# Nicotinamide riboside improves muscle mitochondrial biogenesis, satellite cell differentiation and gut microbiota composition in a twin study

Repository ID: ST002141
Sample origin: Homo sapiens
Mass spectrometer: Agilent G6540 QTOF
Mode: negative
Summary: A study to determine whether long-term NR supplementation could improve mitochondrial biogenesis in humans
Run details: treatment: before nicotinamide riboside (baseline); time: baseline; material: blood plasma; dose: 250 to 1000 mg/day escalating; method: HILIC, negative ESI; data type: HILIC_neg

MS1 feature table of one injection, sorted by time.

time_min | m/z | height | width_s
3.13 | 428.999 | 8.5e2 | 4
3.15 | 318.984 | 1.3e3 | 3
3.15 | 482.991 | 8.5e2 | 5
3.16 | 466.805 | 1.1e3 | 5
3.17 | 1138.497 | 1.2e3 | 6
3.17 | 1222.456 | 1.2e3 | 4
3.17 | 382.843 | 8.8e2 | 6
3.17 | 1136.495 | 8.4e2 | 5
3.18 | 634.726 | 1.1e3 | 6
3.18 | 1390.378 | 8.5e2 | 4
3.18 | 1304.421 | 8.5e2 | 4
3.19 | 1474.342 | 1.0e3 | 4
3.26 | 120.928 | 1.1e3 | 3
3.27 | 324.993 | 1.2e3 | 4
3.27 | 326.989 | 1.0e3 | 5
3.28 | 1006.077 | 1.3e3 | 4
3.28 | 368.984 | 8.8e2 | 6
3.28 | 388.998 | 8.4e2 | 4
3.28 | 596.997 | 8.3e2 | 6
3.29 | 1008.072 | 1.0e3 | 2
3.29 | 704.354 | 8.8e2 | 3
3.36 | 708.355 | 9.1e2 | 4
3.36 | 482.559 | 9.1e2 | 20
3.37 | 1002.081 | 1.2e3 | 9
3.37 | 334.695 | 1.2e3 | 14
3.37 | 454.990 | 1.1e3 | 4
3.37 | 410.996 | 1.0e3 | 4
3.37 | 775.007 | 9.0e2 | 15
3.37 | 561.001 | 9.0e2 | 7
3.37 | 260.761 | 8.6e2 | 18
3.37 | 706.356 | 8.5e2 | 12
3.38 | 112.896 | 1.2e3 | 9
3.38 | 466.993 | 1.1e3 | 10
3.38 | 534.997 | 1.1e3 | 12
3.38 | 474.993 | 1.0e3 | 3
3.38 | 380.999 | 1.0e3 | 16
3.38 | 494.994 | 1.0e3 | 12
3.38 | 663.001 | 1.0e3 | 10
3.38 | 569.002 | 9.8e2 | 8
3.38 | 484.998 | 9.7e2 | 8
3.38 | 458.997 | 9.6e2 | 4
3.38 | 626.996 | 9.1e2 | 5
3.38 | 252.993 | 8.5e2 | 6
3.38 | 210.931 | 8.5e2 | 2
3.39 | 472.999 | 1.3e3 | 19
3.39 | 605.000 | 1.2e3 | 10
3.39 | 250.992 | 1.2e3 | 5
3.39 | 334.693 | 1.1e3 | 10
3.39 | 524.997 | 1.1e3 | 9
3.39 | 570.999 | 1.1e3 | 23
3.39 | 558.488 | 1.1e3 | 13
3.39 | 334.996 | 1.1e3 | 4
3.39 | 574.994 | 1.1e3 | 6
3.39 | 565.000 | 9.6e2 | 8
3.39 | 480.994 | 9.6e2 | 6
3.39 | 306.995 | 9.5e2 | 5
3.39 | 486.996 | 9.2e2 | 4
3.39 | 1008.073 | 9.2e2 | 10
3.39 | 396.996 | 9.1e2 | 4
3.39 | 865.008 | 8.3e2 | 6
3.39 | 746.998 | 8.2e2 | 7
3.40 | 500.991 | 1.1e3 | 9
3.40 | 492.998 | 1.1e3 | 4
3.40 | 384.993 | 1.1e3 | 9
3.40 | 526.998 | 1.1e3 | 23
3.40 | 556.491 | 1.1e3 | 15
3.40 | 482.997 | 1.1e3 | 20
3.40 | 630.425 | 1.0e3 | 9
3.40 | 659.002 | 1.0e3 | 29
3.40 | 487.005 | 1.0e3 | 4
3.40 | 382.999 | 9.8e2 | 9
3.40 | 312.992 | 9.7e2 | 31
3.40 | 645.002 | 9.7e2 | 15
3.40 | 757.003 | 9.6e2 | 12
3.40 | 256.767 | 9.5e2 | 13
3.40 | 639.004 | 9.3e2 | 3
3.40 | 310.998 | 8.8e2 | 9
3.40 | 613.003 | 8.8e2 | 9
3.40 | 782.285 | 8.4e2 | 7
3.40 | 675.003 | 8.4e2 | 12
3.40 | 782.997 | 8.3e2 | 4
3.40 | 478.999 | 8.2e2 | 6
3.40 | 408.626 | 8.2e2 | 14
3.40 | 519.002 | 8.2e2 | 6
3.41 | 490.996 | 1.3e3 | 51
3.41 | 514.997 | 1.2e3 | 15
3.41 | 508.993 | 1.2e3 | 9
3.41 | 306.997 | 1.2e3 | 35
3.41 | 416.994 | 1.1e3 | 16
3.41 | 579.004 | 1.1e3 | 10
3.41 | 338.994 | 1.1e3 | 11
3.41 | 955.974 | 1.1e3 | 15
3.41 | 418.998 | 1.1e3 | 5
3.41 | 428.996 | 1.0e3 | 8
3.41 | 589.001 | 1.0e3 | 13
3.41 | 412.996 | 1.0e3 | 23
3.41 | 625.001 | 9.9e2 | 23
3.41 | 671.001 | 9.8e2 | 12
3.41 | 648.996 | 9.7e2 | 4
3.41 | 548.994 | 9.6e2 | 7
3.41 | 544.995 | 9.6e2 | 9
3.41 | 332.995 | 9.6e2 | 5
3.41 | 591.000 | 9.5e2 | 6
3.41 | 632.421 | 9.5e2 | 19
3.41 | 370.993 | 9.4e2 | 14
3.41 | 618.998 | 9.3e2 | 16
3.41 | 711.008 | 8.9e2 | 9
3.41 | 751.010 | 8.8e2 | 6
3.41 | 497.003 | 8.7e2 | 2
3.41 | 480.561 | 8.2e2 | 9
3.41 | 709.003 | 8.2e2 | 7
3.42 | 438.996 | 1.3e3 | 32
3.42 | 344.989 | 1.2e3 | 6
3.42 | 162.840 | 1.2e3 | 12
3.42 | 414.996 | 1.2e3 | 5
3.42 | 458.994 | 1.2e3 | 26
3.42 | 386.988 | 1.1e3 | 6
3.42 | 336.991 | 1.1e3 | 35
3.42 | 572.999 | 1.1e3 | 30
3.42 | 340.995 | 1.1e3 | 6
3.42 | 592.998 | 1.0e3 | 12
3.42 | 286.988 | 1.0e3 | 5
3.42 | 599.001 | 1.0e3 | 13
3.42 | 641.000 | 1.0e3 | 24
3.42 | 460.994 | 9.9e2 | 24
3.42 | 588.992 | 9.9e2 | 9
3.42 | 632.998 | 9.5e2 | 9
3.42 | 733.007 | 9.4e2 | 5
3.42 | 701.001 | 9.0e2 | 11
3.42 | 1011.009 | 8.8e2 | 6
3.42 | 708.350 | 8.6e2 | 15
3.42 | 278.991 | 8.5e2 | 4
3.42 | 781.005 | 8.5e2 | 13
3.43 | 450.995 | 1.3e3 | 10
3.43 | 665.003 | 1.2e3 | 7
3.43 | 334.993 | 1.2e3 | 6
3.43 | 622.999 | 1.1e3 | 4
3.43 | 488.997 | 1.1e3 | 15
3.43 | 433.000 | 1.1e3 | 7
3.43 | 364.994 | 1.0e3 | 34
3.43 | 576.993 | 9.9e2 | 6
3.43 | 236.979 | 9.7e2 | 13
3.43 | 1000.086 | 9.7e2 | 7
3.43 | 695.004 | 9.6e2 | 18
3.43 | 686.997 | 9.4e2 | 28
3.43 | 693.007 | 8.7e2 | 8
3.43 | 410.990 | 8.7e2 | 6
3.43 | 749.003 | 8.6e2 | 26
3.43 | 330.700 | 8.5e2 | 17
3.43 | 734.995 | 8.4e2 | 9
3.44 | 354.990 | 1.1e3 | 5
3.44 | 399.003 | 1.1e3 | 5
3.44 | 615.000 | 1.1e3 | 11
3.44 | 628.997 | 1.1e3 | 10
3.44 | 553.000 | 1.1e3 | 10
3.44 | 480.998 | 1.1e3 | 49
3.44 | 292.987 | 1.0e3 | 13
3.44 | 617.000 | 9.8e2 | 57
3.44 | 643.003 | 9.2e2 | 23
3.44 | 745.006 | 9.0e2 | 24
3.44 | 564.994 | 9.0e2 | 5
3.44 | 875.007 | 8.9e2 | 18
3.44 | 797.011 | 8.4e2 | 10
3.44 | 753.003 | 8.4e2 | 25
3.45 | 492.995 | 1.3e3 | 64
3.45 | 506.993 | 1.2e3 | 9
3.45 | 546.999 | 1.2e3 | 29
3.45 | 378.997 | 1.2e3 | 12
3.45 | 302.992 | 1.2e3 | 7
3.45 | 352.990 | 1.1e3 | 29
3.45 | 466.998 | 1.0e3 | 27
3.45 | 420.995 | 1.0e3 | 29
3.45 | 637.001 | 1.0e3 | 9
3.45 | 697.002 | 9.6e2 | 12
3.45 | 761.001 | 9.6e2 | 57
3.45 | 454.996 | 9.4e2 | 16
3.46 | 540.995 | 1.2e3 | 10
3.46 | 468.994 | 1.1e3 | 13
3.46 | 294.991 | 1.1e3 | 4
3.46 | 596.999 | 1.0e3 | 10
3.46 | 446.994 | 1.0e3 | 7
3.46 | 789.001 | 9.9e2 | 27
3.46 | 660.998 | 9.5e2 | 9
3.46 | 240.990 | 9.5e2 | 12
3.46 | 590.996 | 9.0e2 | 13
3.46 | 721.001 | 8.7e2 | 22
3.46 | 769.016 | 8.6e2 | 5
3.46 | 823.001 | 8.3e2 | 22
3.46 | 252.990 | 8.3e2 | 9
3.47 | 324.995 | 1.2e3 | 19
3.47 | 584.998 | 1.1e3 | 12
3.47 | 444.992 | 1.1e3 | 32
3.47 | 404.999 | 1.1e3 | 18
3.47 | 647.002 | 1.1e3 | 26
3.47 | 302.990 | 1.1e3 | 28
3.47 | 538.997 | 1.1e3 | 13
3.47 | 352.998 | 1.0e3 | 4
3.47 | 582.994 | 9.5e2 | 6
3.47 | 777.013 | 9.5e2 | 6
3.47 | 773.005 | 9.3e2 | 18
3.47 | 298.999 | 8.4e2 | 9
3.47 | 730.996 | 8.3e2 | 7
3.48 | 422.993 | 1.3e3 | 12
3.48 | 398.998 | 1.2e3 | 17
3.48 | 332.999 | 1.1e3 | 7
3.48 | 274.996 | 1.0e3 | 4
3.48 | 654.996 | 9.9e2 | 16
3.48 | 594.998 | 9.8e2 | 15
3.48 | 705.000 | 9.7e2 | 16
3.48 | 672.998 | 9.6e2 | 20
3.48 | 677.006 | 8.6e2 | 4
3.48 | 256.987 | 8.4e2 | 7
3.48 | 348.998 | 8.4e2 | 10
3.48 | 725.002 | 8.2e2 | 23
3.49 | 522.997 | 1.3e3 | 37
3.49 | 602.997 | 9.8e2 | 6
3.49 | 765.003 | 9.7e2 | 10
3.49 | 669.007 | 9.7e2 | 12
3.49 | 464.998 | 9.3e2 | 20
3.49 | 607.000 | 9.3e2 | 34
3.49 | 541.001 | 9.1e2 | 4
3.50 | 555.000 | 1.2e3 | 26
3.50 | 512.999 | 1.0e3 | 18
3.50 | 542.999 | 9.8e2 | 17
3.50 | 821.004 | 9.0e2 | 22
3.50 | 727.002 | 8.3e2 | 12
3.51 | 228.992 | 1.2e3 | 10
3.51 | 558.997 | 1.0e3 | 17
3.52 | 661.007 | 1.0e3 | 13
3.52 | 496.994 | 1.0e3 | 10
3.52 | 569.004 | 9.4e2 | 4
3.53 | 374.992 | 1.3e3 | 15
3.53 | 396.993 | 1.1e3 | 18
3.53 | 631.002 | 1.1e3 | 35
3.53 | 520.996 | 9.4e2 | 16
3.53 | 484.995 | 9.2e2 | 5
3.53 | 653.002 | 9.0e2 | 7
3.53 | 316.723 | 8.9e2 | 16
3.53 | 657.004 | 8.6e2 | 12
3.53 | 739.006 | 8.4e2 | 4
3.53 | 591.009 | 8.4e2 | 6
3.53 | 717.003 | 8.2e2 | 23
3.54 | 386.992 | 1.2e3 | 31
3.54 | 476.996 | 1.1e3 | 10
3.54 | 254.993 | 9.6e2 | 6
3.55 | 418.992 | 1.2e3 | 17
3.55 | 602.990 | 9.9e2 | 6
3.56 | 314.991 | 1.2e3 | 17
3.56 | 452.992 | 1.1e3 | 13
3.56 | 550.995 | 1.1e3 | 17
3.56 | 414.992 | 9.8e2 | 7
3.56 | 360.993 | 9.7e2 | 15
3.56 | 598.994 | 9.1e2 | 6
3.56 | 709.005 | 9.0e2 | 33
3.56 | 787.003 | 8.6e2 | 41
3.56 | 766.995 | 8.6e2 | 6
3.56 | 742.998 | 8.6e2 | 20
3.57 | 434.995 | 1.2e3 | 14
3.57 | 566.999 | 1.1e3 | 22
3.57 | 449.004 | 1.0e3 | 7
3.57 | 506.992 | 9.8e2 | 2
3.58 | 498.999 | 1.3e3 | 20
3.58 | 494.992 | 1.2e3 | 10
3.58 | 428.991 | 1.0e3 | 4
3.58 | 124.991 | 9.4e2 | 4
3.58 | 502.991 | 9.2e2 | 10
3.58 | 777.003 | 8.9e2 | 41
3.58 | 410.990 | 8.8e2 | 3
3.58 | 611.002 | 8.5e2 | 15
3.58 | 538.989 | 8.2e2 | 6
3.59 | 374.989 | 1.1e3 | 4
3.59 | 552.993 | 9.2e2 | 9
3.59 | 757.008 | 8.3e2 | 10
3.60 | 574.996 | 1.1e3 | 8
3.60 | 578.998 | 1.0e3 | 27
3.60 | 455.001 | 9.6e2 | 6
3.60 | 292.991 | 9.2e2 | 13
3.60 | 669.001 | 8.4e2 | 18
3.60 | 513.003 | 8.3e2 | 5
3.61 | 254.989 | 1.1e3 | 7
3.61 | 516.991 | 9.9e2 | 7
3.61 | 614.995 | 9.4e2 | 5
3.61 | 751.005 | 9.4e2 | 29
3.61 | 342.992 | 9.2e2 | 11
3.61 | 688.994 | 8.3e2 | 3
3.61 | 663.009 | 8.3e2 | 7
3.62 | 486.999 | 1.3e3 | 15
3.62 | 373.001 | 9.9e2 | 6
3.62 | 597.002 | 9.2e2 | 9
3.62 | 462.993 | 9.0e2 | 7
3.62 | 259.001 | 8.9e2 | 10
3.62 | 675.007 | 8.9e2 | 12
3.62 | 322.999 | 8.7e2 | 4
3.62 | 797.005 | 8.2e2 | 13
3.63 | 544.995 | 1.1e3 | 9
3.63 | 506.998 | 1.0e3 | 5
3.63 | 508.998 | 1.0e3 | 32
3.63 | 424.991 | 1.0e3 | 26
3.63 | 605.003 | 9.9e2 | 21
3.63 | 518.996 | 9.9e2 | 26
3.63 | 372.994 | 9.5e2 | 9
3.64 | 430.997 | 1.1e3 | 42
3.64 | 696.997 | 1.1e3 | 19
3.64 | 581.002 | 1.0e3 | 22
3.64 | 891.008 | 8.9e2 | 25
3.65 | 250.992 | 1.2e3 | 13
3.65 | 690.998 | 1.0e3 | 39
3.65 | 500.993 | 1.0e3 | 13
3.65 | 454.996 | 1.0e3 | 5
3.65 | 615.006 | 1.0e3 | 6
3.65 | 763.000 | 1.0e3 | 7
3.65 | 560.998 | 1.0e3 | 37
3.65 | 807.002 | 9.9e2 | 26
3.65 | 428.998 | 9.2e2 | 6
3.65 | 208.985 | 8.4e2 | 14
3.65 | 829.007 | 8.2e2 | 14
3.66 | 274.997 | 1.2e3 | 6
3.66 | 497.000 | 1.1e3 | 13
3.66 | 594.999 | 1.1e3 | 34
3.66 | 590.995 | 1.1e3 | 31
3.66 | 649.000 | 1.1e3 | 22
3.66 | 689.003 | 9.3e2 | 13
3.67 | 532.997 | 1.3e3 | 28
3.67 | 382.997 | 1.1e3 | 50
3.67 | 715.001 | 1.1e3 | 23
3.67 | 653.000 | 1.0e3 | 7
3.67 | 670.995 | 9.9e2 | 13
3.67 | 785.005 | 9.2e2 | 29
3.68 | 426.990 | 1.2e3 | 45
3.68 | 587.002 | 1.2e3 | 26
3.68 | 549.005 | 1.1e3 | 14
3.68 | 551.001 | 1.1e3 | 21
3.68 | 354.993 | 1.0e3 | 14
3.68 | 599.000 | 1.0e3 | 11
3.68 | 515.003 | 9.8e2 | 8
3.68 | 654.992 | 9.3e2 | 5
3.68 | 530.996 | 8.9e2 | 13
3.68 | 651.009 | 8.7e2 | 5
3.68 | 477.001 | 8.3e2 | 4
3.68 | 119.036 | 8.2e2 | 18
3.69 | 332.996 | 1.2e3 | 22
3.69 | 436.993 | 1.2e3 | 41
3.69 | 729.005 | 1.1e3 | 59
3.69 | 524.999 | 9.5e2 | 6
3.69 | 755.008 | 9.3e2 | 18
3.69 | 282.998 | 8.4e2 | 15
3.69 | 403.000 | 8.3e2 | 6
3.70 | 380.995 | 1.1e3 | 12
3.70 | 510.996 | 1.0e3 | 24
3.70 | 639.004 | 1.0e3 | 15
3.70 | 741.008 | 8.5e2 | 12
3.71 | 474.998 | 1.1e3 | 21
3.71 | 368.995 | 1.1e3 | 9
3.71 | 322.994 | 9.9e2 | 17
3.71 | 468.994 | 9.8e2 | 20
3.71 | 362.991 | 9.7e2 | 23
3.71 | 851.000 | 9.4e2 | 7
3.71 | 733.007 | 9.0e2 | 4
3.72 | 667.001 | 1.2e3 | 34
3.72 | 713.000 | 1.0e3 | 30
3.72 | 657.006 | 9.2e2 | 4
3.72 | 801.005 | 9.2e2 | 34
3.72 | 609.000 | 8.8e2 | 12
3.72 | 487.006 | 8.7e2 | 2
3.72 | 705.012 | 8.7e2 | 6
3.72 | 442.988 | 8.3e2 | 6
3.73 | 417.000 | 1.0e3 | 6
3.73 | 314.990 | 1.0e3 | 8
3.73 | 629.002 | 1.0e3 | 35
3.73 | 553.000 | 9.6e2 | 18
3.73 | 663.000 | 9.6e2 | 14
3.73 | 484.992 | 9.5e2 | 7
3.73 | 759.003 | 8.2e2 | 15
3.73 | 569.004 | 8.2e2 | 4
3.74 | 218.989 | 1.3e3 | 51
3.74 | 436.997 | 9.5e2 | 7
3.74 | 825.005 | 8.2e2 | 46
3.75 | 685.000 | 1.1e3 | 19
3.75 | 366.995 | 1.1e3 | 27
3.75 | 716.996 | 1.0e3 | 20
3.75 | 768.997 | 9.9e2 | 9
3.75 | 228.992 | 9.4e2 | 21
3.75 | 597.008 | 8.7e2 | 6
3.77 | 563.001 | 1.2e3 | 35
3.77 | 450.999 | 1.2e3 | 6
3.77 | 537.000 | 1.0e3 | 26
3.77 | 644.996 | 9.5e2 | 22
3.77 | 767.005 | 8.8e2 | 13
3.77 | 580.997 | 8.5e2 | 5
3.78 | 392.992 | 1.1e3 | 31
3.78 | 454.998 | 1.0e3 | 6
3.78 | 464.997 | 9.5e2 | 12
3.78 | 693.002 | 8.5e2 | 37
3.79 | 470.992 | 1.2e3 | 16
3.79 | 550.997 | 1.1e3 | 32
3.79 | 528.997 | 1.1e3 | 59
3.79 | 554.996 | 1.1e3 | 6
3.79 | 694.997 | 9.3e2 | 11
3.79 | 360.997 | 9.0e2 | 7
3.79 | 887.009 | 8.3e2 | 13
